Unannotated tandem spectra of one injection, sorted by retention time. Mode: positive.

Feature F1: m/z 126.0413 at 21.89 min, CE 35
tall at m/z 85.0514; 101.0255; 102.0223; 103.0256; 119.0360; 120.0327; 121.0152; 121.0360.
medium at m/z 103.0193; 120.0140; 121.0295.

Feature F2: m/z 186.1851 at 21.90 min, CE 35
tall at m/z 186.1852.
medium at m/z 116.1072; 119.0303; 120.0143; 120.0327; 128.9537; 137.0593; 139.9843; 162.9245; 163.0198; 163.0382; 180.9351; 181.0302.
short at m/z 64.9585; 83.1035; 102.0223; 137.0408; 157.9957; 160.0886.

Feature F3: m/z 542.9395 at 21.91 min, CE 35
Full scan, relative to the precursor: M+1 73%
tall at m/z 216.0674; 216.0801; 301.9868.
medium at m/z 57.9711; 67.0185; 72.8852; 72.9046; 76.0633; 86.9971; 145.1860; 248.1976.

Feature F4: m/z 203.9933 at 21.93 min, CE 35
tall at m/z 154.9980; 178.0141.
medium at m/z 173.0089; 180.9090.
short at m/z 76.8879; 79.9630; 80.0867; 128.0264; 136.9876; 162.9296; 180.9917; 198.9194.

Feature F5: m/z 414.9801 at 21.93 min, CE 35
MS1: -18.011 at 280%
tall at m/z 105.1328; 119.0857; 134.0248; 251.9807; 277.9587; 311.2159; 325.9805; 332.3630; 344.8842; 356.9387; 366.6851; 402.0112.

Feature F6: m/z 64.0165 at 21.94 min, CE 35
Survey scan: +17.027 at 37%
tall at m/z 51.8134; 57.1884; 57.8463; 58.2351; 61.2589.

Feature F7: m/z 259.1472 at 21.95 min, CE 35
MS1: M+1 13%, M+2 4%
tall at m/z 212.9763; 212.9887; 218.8999; 235.9920; 236.0045.
medium at m/z 57.0706; 130.0863; 191.9572; 209.9676; 212.9610; 212.9656; 217.1586; 230.9330; 248.9444.
short at m/z 120.8699.

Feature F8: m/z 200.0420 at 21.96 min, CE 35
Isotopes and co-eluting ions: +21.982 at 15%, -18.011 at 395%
tall at m/z 135.9996; 154.0103; 159.0159; 177.0263; 194.9871.
medium at m/z 132.9658; 134.0122; 134.9990; 150.9763; 152.9741; 153.0095; 168.9870; 176.9512; 176.9802; 177.0184.
short at m/z 55.9663; 67.9929; 75.9440; 82.9890; 112.1204; 194.9259.

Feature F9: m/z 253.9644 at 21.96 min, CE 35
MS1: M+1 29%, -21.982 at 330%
tall at m/z 212.9384; 230.9490; 248.9465.
medium at m/z 253.9650.
short at m/z 66.9783; 75.9955; 94.9923; 186.1737.

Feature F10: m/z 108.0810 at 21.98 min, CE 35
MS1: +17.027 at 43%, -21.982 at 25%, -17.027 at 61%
tall at m/z 108.0811.
short at m/z 69.0542; 82.9269; 87.8821.

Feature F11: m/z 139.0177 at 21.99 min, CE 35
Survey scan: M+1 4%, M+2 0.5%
tall at m/z 56.9656.
medium at m/z 97.9918; 116.0024; 134.0126.
short at m/z 90.8670; 92.9176; 123.8721.

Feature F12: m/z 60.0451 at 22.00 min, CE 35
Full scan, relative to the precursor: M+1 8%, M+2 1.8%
tall at m/z 60.0452.
short at m/z 60.0815.

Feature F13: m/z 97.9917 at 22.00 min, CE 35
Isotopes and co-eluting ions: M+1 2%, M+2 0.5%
tall at m/z 56.9656.

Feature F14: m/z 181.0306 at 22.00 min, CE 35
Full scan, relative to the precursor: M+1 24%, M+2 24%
tall at m/z 134.9989; 153.0094; 158.0148; 176.0254.
short at m/z 116.9885; 181.0310.

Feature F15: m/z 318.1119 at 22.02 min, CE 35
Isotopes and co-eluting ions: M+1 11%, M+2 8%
tall at m/z 248.0437; 290.0905; 295.0959; 313.1066.
medium at m/z 230.0332; 254.0330; 270.0648; 272.0440; 272.0797; 288.0748; 318.1117.
short at m/z 128.0558; 146.0659; 201.0063; 219.0172; 236.0232; 268.0491; 286.0587; 293.0795; 294.9361; 301.9760; 301.9932.

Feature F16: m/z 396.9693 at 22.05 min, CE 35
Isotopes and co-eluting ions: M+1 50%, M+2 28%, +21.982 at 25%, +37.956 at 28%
tall at m/z 192.9899; 216.0056; 219.1081; 239.0222; 301.9826; 326.8863; 370.8993.
medium at m/z 57.9171; 71.8934; 75.9314; 76.0284; 102.8622; 121.1313; 132.9016; 210.9995; 234.0162; 260.9685; 352.8174.

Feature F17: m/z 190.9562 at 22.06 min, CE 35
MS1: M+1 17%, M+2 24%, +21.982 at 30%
tall at m/z 190.9565.
short at m/z 69.9417; 90.9458; 102.0948; 116.0713; 117.0742.

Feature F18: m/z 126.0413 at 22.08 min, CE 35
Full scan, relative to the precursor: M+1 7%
tall at m/z 101.0255; 102.0223; 103.0255; 119.0361; 120.0327; 121.0152; 121.0360.
medium at m/z 59.0695; 85.0516; 86.0441; 103.0049; 120.0144.

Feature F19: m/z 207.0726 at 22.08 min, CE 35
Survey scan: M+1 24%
tall at m/z 72.9376; 143.0302; 161.0407; 198.9709.
medium at m/z 60.8926; 69.9997; 100.0245; 118.0351; 179.0059; 200.1572.

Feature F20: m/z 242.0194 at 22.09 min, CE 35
tall at m/z 195.9877; 213.9984; 218.9666; 219.0038; 237.0154.
medium at m/z 151.9772; 194.9870; 212.9979; 213.9887; 224.7681; 236.9471; 236.9680.
short at m/z 89.9198; 203.7910; 203.8891; 210.9641; 211.9999; 237.9871.

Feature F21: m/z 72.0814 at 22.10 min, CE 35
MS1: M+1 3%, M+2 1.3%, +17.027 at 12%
tall at m/z 72.0814.
medium at m/z 55.0550.
short at m/z 56.0503; 57.0580.

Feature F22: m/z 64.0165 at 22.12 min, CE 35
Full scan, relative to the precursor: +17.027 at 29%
tall at m/z 50.1013; 53.0277; 54.0805; 55.3845; 59.0042; 59.3145; 61.9859.

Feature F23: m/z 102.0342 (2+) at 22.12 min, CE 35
tall at m/z 56.9656; 60.9584; 79.0184; 97.0080.
medium at m/z 67.5105; 74.0607; 74.0971; 88.0237; 120.0238.
short at m/z 58.0657; 58.5055; 64.8356; 66.9328; 70.0132; 76.5158; 78.9977; 79.3681; 90.5263; 91.9898; 104.6303; 120.0327; 146.7218.

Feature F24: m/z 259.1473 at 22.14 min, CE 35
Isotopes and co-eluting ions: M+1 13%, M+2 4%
tall at m/z 212.9762; 212.9886; 218.7475; 235.9922; 236.0047.
medium at m/z 175.1114; 209.9680; 212.9639; 228.2234; 230.9320; 230.9988; 235.9706; 253.9493; 253.9798.
short at m/z 64.0376.

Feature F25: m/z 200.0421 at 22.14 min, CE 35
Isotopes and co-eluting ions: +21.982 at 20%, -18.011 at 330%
tall at m/z 135.9996; 150.9766; 154.0101; 159.0159; 176.9804; 177.0262; 194.9870.
medium at m/z 132.9662; 134.0126; 134.9988; 158.9784; 170.9851; 176.0253; 176.9517; 200.0430.
short at m/z 66.9372; 74.0970; 134.9633; 150.0075; 168.9873; 176.9728; 176.9885.

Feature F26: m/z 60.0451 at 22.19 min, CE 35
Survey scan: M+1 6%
tall at m/z 60.0452.
short at m/z 60.0815.

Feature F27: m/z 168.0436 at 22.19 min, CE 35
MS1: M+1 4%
tall at m/z 102.0223; 120.0327; 145.0278; 163.0380.
medium at m/z 122.0119; 140.0222.
short at m/z 78.0222; 84.0119; 100.0248; 101.0256; 104.0015; 118.0351; 119.0359; 121.0152; 125.0379; 140.0045; 143.0483; 144.0306; 163.0199; 168.0436.

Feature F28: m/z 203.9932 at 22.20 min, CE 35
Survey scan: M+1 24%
tall at m/z 154.9981; 173.0088; 178.0140.
medium at m/z 180.9088; 198.9198.
short at m/z 69.9655; 72.9940; 73.0077; 101.0133; 122.8778; 136.9878; 136.9962; 160.0037; 162.1322; 180.9771; 181.1097; 196.0250; 199.0022.

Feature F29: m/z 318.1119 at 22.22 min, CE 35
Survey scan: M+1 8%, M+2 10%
tall at m/z 248.0437; 290.0904; 295.0958; 313.1063.
medium at m/z 216.0593; 219.0174; 230.0332; 254.0332; 270.0641; 272.0436; 272.0797; 288.0749; 318.1120.
short at m/z 128.0556; 146.0659; 201.0062; 216.0726; 268.0490; 277.0862; 286.0594; 294.9367; 301.9772.

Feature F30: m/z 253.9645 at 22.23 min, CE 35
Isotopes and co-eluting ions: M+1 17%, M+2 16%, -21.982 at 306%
tall at m/z 212.9383; 230.9487; 248.9467.
short at m/z 59.9550; 169.1606; 201.1845; 201.2589; 226.9570; 235.2886; 253.9645.

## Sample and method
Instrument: Q Exactive
Time: 12 hours
Method: HILIC positive mode DDA
Setting: Puget Sound seawater, 8 m depth, summer
Material: marine particulate matter on filter
Dose: 90 nM
Treatment: 13C7,15N-labelled homarine
Latitude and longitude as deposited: 48.15 N, 123.01 W
Dataset: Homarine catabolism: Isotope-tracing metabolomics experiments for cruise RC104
